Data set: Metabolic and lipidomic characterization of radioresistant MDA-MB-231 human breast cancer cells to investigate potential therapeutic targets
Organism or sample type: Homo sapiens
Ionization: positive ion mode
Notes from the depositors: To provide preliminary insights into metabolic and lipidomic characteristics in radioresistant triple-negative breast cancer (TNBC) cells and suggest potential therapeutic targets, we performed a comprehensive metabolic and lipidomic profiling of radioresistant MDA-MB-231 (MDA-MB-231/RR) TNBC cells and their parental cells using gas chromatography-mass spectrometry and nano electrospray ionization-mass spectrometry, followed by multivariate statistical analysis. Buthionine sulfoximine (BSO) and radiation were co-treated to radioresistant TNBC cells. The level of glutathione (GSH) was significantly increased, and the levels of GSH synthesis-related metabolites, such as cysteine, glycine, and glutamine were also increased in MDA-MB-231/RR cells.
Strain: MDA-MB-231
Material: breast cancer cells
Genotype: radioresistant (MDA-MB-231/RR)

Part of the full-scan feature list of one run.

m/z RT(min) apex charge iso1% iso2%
801.9 0.20 7.8e4 - - -
786.2 0.20 6.5e4 - - -
758.2 0.20 4.1e4 - - -
800.7 0.21 9.6e4 1 71 -
802.1 0.21 9.3e4 - - -
506.6 0.21 1.1e5 - - -
1012.5 0.21 9.9e4 1 41 28
1010.4 0.21 5.9e4 - - -
818.4 0.21 5.3e4 - - -
789.3 0.21 4.3e4 - - -
788.9 0.22 4.7e4 - - -
594.8 0.22 4.0e4 - - -
578.6 0.22 4.3e4 - - -
720.3 0.22 4.3e4 - - -
803.2 0.23 1.1e5 - - -
732.5 0.23 4.8e4 1 59 -
817.0 0.23 4.2e4 - - -
786.6 0.23 9.7e4 - - -
585.1 0.23 6.2e4 - - -
608.8 0.23 4.0e4 - - -
788.9 0.23 5.1e4 - - -
802.3 0.24 9.4e4 - - -
760.0 0.24 4.7e4 - - -
760.6 0.25 8.3e4 1 58 -
592.7 0.25 4.0e4 - - -
507.6 0.25 4.5e4 - - -
610.6 0.25 4.2e4 - - -
802.9 0.25 9.4e4 - - -
610.5 0.25 4.1e4 - - -
787.4 0.25 8.8e4 - - -
563.2 0.25 4.1e4 - - -
1010.6 0.26 6.9e4 - - -
611.0 0.26 4.9e4 - - -
786.8 0.26 1.1e5 - - -
1013.3 0.26 6.3e4 1 48 26
732.6 0.27 4.6e4 - - -
1009.4 0.27 4.1e4 - - -
594.9 0.27 5.1e4 - - -
800.9 0.28 1.0e5 - - -
1010.8 0.28 9.4e4 - - -
1011.7 0.28 1.4e5 - - -
760.5 0.28 9.5e4 - - -
801.4 0.28 7.3e4 - - -
608.6 0.29 4.1e4 1 62 -
787.8 0.29 9.4e4 - - -
732.5 0.29 4.4e4 - - -
802.6 0.29 1.0e5 - - -
760.4 0.30 8.5e4 - - -
584.9 0.30 5.2e4 - - -
819.0 0.30 6.6e4 - - -
803.2 0.30 1.1e5 1 66 -
818.8 0.30 5.6e4 - - -
585.2 0.31 5.7e4 1 50 -
506.7 0.31 9.6e4 1 39 -
786.6 0.31 1.1e5 - - -
800.7 0.31 7.8e4 - - -
1009.4 0.31 4.5e4 - - -
608.7 0.31 4.2e4 - - -
803.0 0.32 1.1e5 - - -
1013.9 0.32 4.2e4 - - -
787.7 0.32 7.5e4 1 56 -
610.2 0.32 4.3e4 - - -
801.3 0.32 7.5e4 - - -
804.7 0.33 4.2e4 - - -
1013.2 0.33 6.4e4 1 57 25
592.7 0.33 4.3e4 - - -
804.9 0.33 4.1e4 - - -
506.6 0.33 1.1e5 1 46 -
610.7 0.33 5.0e4 - - -
578.8 0.33 4.0e4 - - -
594.5 0.33 4.0e4 - - -
788.3 0.34 6.8e4 - - -
1011.5 0.34 1.5e5 - - -
1011.3 0.34 1.4e5 - - -
761.6 0.34 5.7e4 - - -
610.5 0.34 4.7e4 - - -
594.4 0.34 4.4e4 - - -
818.5 0.35 4.7e4 - - -
1012.3 0.35 1.1e5 - - -
819.1 0.35 6.9e4 - - -
1012.3 0.36 9.9e4 - - -
804.0 0.36 7.1e4 - - -
584.6 0.36 4.0e4 1 55 -
760.8 0.36 9.0e4 - - -
1010.4 0.36 4.8e4 - - -
786.8 0.37 1.2e5 - - -
720.4 0.37 4.3e4 1 32 -
818.5 0.37 5.3e4 - - -
1009.3 0.37 4.5e4 1 102 -
732.5 0.37 4.4e4 - - -
609.0 0.37 5.0e4 - - -
506.7 0.38 1.0e5 1 41 30
760.5 0.38 9.6e4 - - -
819.4 0.38 6.3e4 1 63 -
1010.8 0.38 9.0e4 - - -
788.8 0.38 4.9e4 - - -
802.0 0.39 9.8e4 - - -
800.9 0.39 8.8e4 - - -
802.8 0.39 1.0e5 1 80 -
787.8 0.39 5.9e4 - - -
585.1 0.39 5.4e4 - - -
800.3 0.39 7.0e4 - - -
804.4 0.40 5.9e4 - - -
1011.1 0.40 1.4e5 1 94 -
786.9 0.40 1.1e5 - - -
592.7 0.40 4.2e4 - - -
507.6 0.40 4.7e4 - - -
819.6 0.41 4.8e4 - - -
592.7 0.41 4.3e4 - - -
761.2 0.41 5.0e4 - - -
506.6 0.41 1.1e5 - - -
786.6 0.41 9.9e4 - - -
801.2 0.41 8.4e4 - - -
610.8 0.41 4.1e4 - - -
788.6 0.42 5.9e4 - - -
760.6 0.42 8.2e4 - - -
819.4 0.42 5.3e4 - - -
818.9 0.43 6.3e4 - - -
578.9 0.43 4.0e4 1 53 -
1011.4 0.44 1.5e5 - - -
818.8 0.44 6.1e4 - - -
610.7 0.44 4.9e4 - - -
1009.2 0.44 4.2e4 - - -
761.6 0.44 5.2e4 - - -
760.5 0.45 9.2e4 - - -
1012.6 0.45 8.6e4 - - -
803.1 0.45 1.2e5 - - -
804.4 0.45 6.4e4 - - -
1013.3 0.45 6.3e4 - - -
610.1 0.45 4.2e4 - - -
594.5 0.46 4.4e4 - - -
720.3 0.46 4.1e4 1 55 -
761.4 0.46 6.3e4 - - -
1010.3 0.46 6.1e4 - - -
1012.4 0.46 1.1e5 - - -
802.8 0.46 1.1e5 - - -
801.6 0.46 6.0e4 - - -
803.3 0.46 1.0e5 - - -
787.1 0.47 1.1e5 - - -
507.6 0.47 5.4e4 - - -
732.5 0.47 4.7e4 1 65 -
789.1 0.47 4.1e4 - - -
786.6 0.47 9.8e4 - - -
801.2 0.47 7.2e4 - - -
800.1 0.47 4.7e4 - - -
800.8 0.48 8.2e4 - - -
1011.3 0.48 1.6e5 - - -
507.6 0.48 5.0e4 1 44 -
506.6 0.49 1.1e5 - - -
760.3 0.49 6.4e4 - - -
609.4 0.49 4.1e4 - - -
720.4 0.49 4.5e4 1 44 -
594.9 0.49 4.7e4 - - -
1013.3 0.49 6.7e4 - - -
1010.5 0.49 4.6e4 - - -
760.6 0.50 9.6e4 - - -
817.1 0.50 4.0e4 - - -
1011.4 0.50 1.4e5 - - -
786.6 0.50 9.7e4 - - -
1010.7 0.50 6.7e4 - - -
819.1 0.50 6.6e4 - - -
585.1 0.50 6.1e4 - - -
1009.1 0.50 4.1e4 - - -
1009.3 0.50 4.1e4 - - -
585.1 0.51 6.3e4 - - -
584.9 0.51 5.3e4 - - -
1010.3 0.51 5.0e4 - - -
786.5 0.51 1.2e5 - - -
595.0 0.51 5.7e4 - - -
804.4 0.51 5.8e4 - - -
578.5 0.51 4.4e4 - - -
804.2 0.51 7.5e4 - - -
732.6 0.52 4.9e4 1 50 -
802.7 0.52 1.0e5 - - -
1010.3 0.52 4.7e4 - - -
787.8 0.53 9.1e4 - - -
761.5 0.53 5.7e4 - - -
610.9 0.53 5.2e4 - - -
787.0 0.53 1.2e5 - - -
578.5 0.53 4.0e4 - - -
803.6 0.53 9.1e4 - - -
800.7 0.53 8.6e4 - - -
506.6 0.54 1.1e5 - - -
608.9 0.54 4.1e4 - - -
787.3 0.54 1.0e5 - - -
761.4 0.54 5.5e4 - - -
1011.0 0.55 1.3e5 - - -
895.7 0.55 4.3e4 - - -
819.5 0.56 5.8e4 - - -
816.8 0.56 4.3e4 - - -
786.7 0.56 1.1e5 - - -
720.4 0.56 4.6e4 - - -
609.2 0.56 4.3e4 - - -
820.1 0.56 4.3e4 - - -
803.4 0.56 9.5e4 - - -
732.5 0.56 4.8e4 1 52 -
507.6 0.57 5.5e4 - - -
611.0 0.57 5.0e4 - - -
507.7 0.57 4.2e4 - - -
609.0 0.57 4.9e4 - - -
585.1 0.57 5.7e4 1 40 -
801.1 0.58 8.8e4 - - -
802.2 0.58 8.4e4 - - -
1011.6 0.58 1.3e5 - - -
803.1 0.58 1.2e5 - - -
787.3 0.58 1.0e5 - - -
786.6 0.58 1.1e5 - - -
804.4 0.58 6.7e4 - - -
594.6 0.58 4.7e4 1 60 -
786.0 0.58 4.4e4 - - -
1013.5 0.59 5.0e4 - - -
788.6 0.59 6.2e4 - - -
789.2 0.59 4.9e4 1 47 -
1009.3 0.59 4.7e4 - - -
720.5 0.60 4.3e4 - - -
802.5 0.60 9.2e4 - - -
1013.3 0.60 7.4e4 - - -
593.0 0.60 4.0e4 - - -
789.1 0.60 4.5e4 1 58 -
592.7 0.60 4.2e4 - - -
786.2 0.61 6.4e4 - - -
611.0 0.61 4.0e4 - - -
1011.3 0.61 1.4e5 - - -
1010.9 0.61 1.2e5 - - -
760.5 0.61 8.9e4 - - -
732.6 0.61 4.1e4 - - -
507.6 0.62 4.9e4 - - -
895.7 0.63 4.0e4 - - -
595.0 0.63 4.7e4 1 56 -
818.3 0.63 4.0e4 - - -
761.5 0.63 4.7e4 - - -
610.9 0.64 4.2e4 - - -
802.8 0.64 1.0e5 - - -
895.1 0.64 4.0e4 - - -
787.1 0.65 9.9e4 - - -
758.2 0.65 4.9e4 - - -
819.8 0.65 4.7e4 - - -
760.6 0.65 8.6e4 - - -
803.0 0.65 1.3e5 - - -
732.5 0.65 4.8e4 - - -
816.9 0.65 4.3e4 - - -
815.0 0.66 4.2e4 - - -
506.6 0.66 1.3e5 - - -
802.5 0.66 9.8e4 - - -
1010.6 0.66 6.5e4 - - -
1013.2 0.66 6.3e4 - - -
592.7 0.66 4.3e4 - - -
594.6 0.66 4.2e4 - - -
788.0 0.67 7.8e4 1 64 -
507.6 0.67 4.5e4 - - -
1011.4 0.67 1.4e5 1 79 -
803.4 0.67 1.1e5 - - -
594.8 0.67 4.6e4 1 58 -
732.7 0.67 4.4e4 - - -
785.9 0.67 4.1e4 - - -
787.3 0.68 1.0e5 - - -
818.9 0.68 7.1e4 1 60 -
761.4 0.68 4.7e4 - - -
594.9 0.68 4.3e4 - - -
720.4 0.68 4.0e4 - - -
803.9 0.68 7.2e4 1 46 30
592.9 0.69 4.1e4 - - -
585.0 0.69 5.4e4 - - -
760.0 0.69 4.4e4 - - -
788.3 0.69 6.6e4 - - -
1013.3 0.69 7.4e4 - - -
610.9 0.69 5.3e4 - - -
507.6 0.70 5.3e4 - - -
800.1 0.70 4.3e4 - - -
819.9 0.70 5.0e4 - - -
1011.0 0.70 1.1e5 - - -
761.5 0.70 5.2e4 - - -
789.0 0.70 4.2e4 - - -
786.2 0.70 5.9e4 - - -
789.3 0.70 4.4e4 - - -
804.3 0.71 5.6e4 - - -
801.2 0.71 9.4e4 - - -
732.5 0.71 4.8e4 - - -
819.1 0.71 7.4e4 - - -
786.3 0.72 8.2e4 - - -
585.1 0.72 6.5e4 1 51 -
788.0 0.72 7.8e4 - - -
819.3 0.72 5.6e4 - - -
610.5 0.72 5.0e4 - - -
1010.9 0.72 1.1e5 - - -
801.4 0.72 6.9e4 - - -
803.2 0.73 1.2e5 - - -
802.7 0.73 9.3e4 - - -
610.0 0.73 4.4e4 - - -
507.8 0.73 4.1e4 1 44 -
608.7 0.73 4.9e4 - - -
578.7 0.73 5.0e4 - - -
1010.3 0.74 4.3e4 - - -
816.7 0.74 4.1e4 - - -
592.7 0.74 4.7e4 - - -
786.8 0.75 1.1e5 - - -
1011.5 0.75 1.4e5 - - -
801.1 0.75 9.3e4 - - -
1011.2 0.75 1.3e5 - - -
819.1 0.75 6.0e4 - - -
787.7 0.76 8.1e4 - - -
800.1 0.76 5.9e4 - - -
594.7 0.76 4.1e4 1 58 -
801.2 0.76 7.9e4 - - -
895.4 0.76 4.0e4 - - -
786.2 0.77 5.9e4 - - -
761.5 0.77 4.7e4 - - -
1010.5 0.77 6.3e4 - - -
803.0 0.78 1.1e5 - - -
802.5 0.78 9.7e4 - - -
788.8 0.78 5.0e4 - - -
1010.2 0.78 4.4e4 - - -
585.2 0.78 5.7e4 - - -
1012.4 0.79 1.1e5 - - -
578.4 0.79 4.6e4 - - -
594.9 0.79 4.5e4 - - -
1011.4 0.79 1.3e5 - - -
786.9 0.79 1.2e5 - - -
1013.2 0.79 5.7e4 - - -
1013.8 0.79 4.8e4 - - -
760.6 0.80 9.8e4 - - -
760.5 0.80 9.5e4 - - -
1011.2 0.80 1.4e5 - - -
578.6 0.80 4.5e4 - - -
1010.5 0.80 6.5e4 - - -
819.0 0.80 6.3e4 - - -
610.8 0.81 4.6e4 1 56 -
610.2 0.81 4.1e4 - - -
1011.8 0.81 1.1e5 - - -
801.9 0.81 6.3e4 - - -
761.4 0.81 5.5e4 - - -
761.5 0.81 5.5e4 - - -
819.2 0.82 6.1e4 - - -
800.4 0.82 6.0e4 - - -
786.1 0.82 4.8e4 - - -
608.8 0.82 4.5e4 - - -
804.4 0.82 5.5e4 - - -
720.5 0.82 4.7e4 - - -
787.3 0.83 1.1e5 - - -
585.2 0.83 6.5e4 - - -
1010.9 0.83 1.1e5 - - -
611.0 0.83 4.6e4 - - -
507.6 0.84 5.1e4 1 49 -
802.9 0.84 1.1e5 - - -
608.9 0.84 4.4e4 - - -
1011.4 0.84 1.3e5 - - -
732.6 0.84 5.7e4 - - -
592.9 0.84 4.1e4 - - -
595.0 0.85 4.7e4 1 55 -
1012.2 0.85 1.1e5 - - -
800.5 0.85 8.1e4 - - -
788.3 0.85 6.5e4 - - -
800.8 0.86 1.1e5 - - -
818.7 0.86 6.5e4 - - -
506.7 0.86 1.1e5 - - -
789.2 0.86 4.3e4 - - -
760.6 0.87 8.4e4 - - -
1011.3 0.87 1.3e5 - - -
801.8 0.87 6.6e4 - - -
608.6 0.87 4.3e4 - - -
1011.1 0.88 1.2e5 - - -
1010.4 0.88 5.5e4 - - -
760.5 0.88 9.1e4 1 55 -
788.1 0.88 7.9e4 - - -
802.8 0.88 1.1e5 1 52 -
760.0 0.88 5.7e4 - - -
732.5 0.88 5.2e4 - - -
584.8 0.89 4.4e4 - - -
804.6 0.89 4.5e4 - - -
788.3 0.89 6.8e4 - - -
819.3 0.89 5.8e4 - - -
802.3 0.89 6.8e4 - - -
594.5 0.90 4.5e4 - - -
761.5 0.90 4.9e4 - - -
786.7 0.90 1.1e5 - - -
1009.5 0.90 4.3e4 - - -
803.3 0.90 1.1e5 - - -
507.6 0.90 5.2e4 - - -
818.9 0.91 6.6e4 1 60 -
578.5 0.91 4.1e4 - - -
608.7 0.91 4.4e4 - - -
801.2 0.92 8.7e4 - - -
1012.6 0.92 9.9e4 - - -
1010.6 0.92 8.5e4 - - -
820.0 0.92 4.8e4 - - -
578.6 0.92 4.2e4 1 53 -
787.0 0.92 1.0e5 - - -
594.9 0.92 5.2e4 1 43 -
802.0 0.93 7.8e4 - - -
786.0 0.93 5.7e4 - - -
1011.2 0.93 1.3e5 - - -
787.9 0.93 6.5e4 - - -
1009.5 0.93 4.7e4 - - -
610.6 0.93 4.4e4 - - -
804.1 0.93 7.8e4 - - -
507.6 0.94 5.2e4 - - -
803.2 0.94 1.1e5 1 51 -
1011.5 0.94 1.3e5 - - -
1010.3 0.95 4.4e4 - - -
585.4 0.95 5.1e4 1 57 -
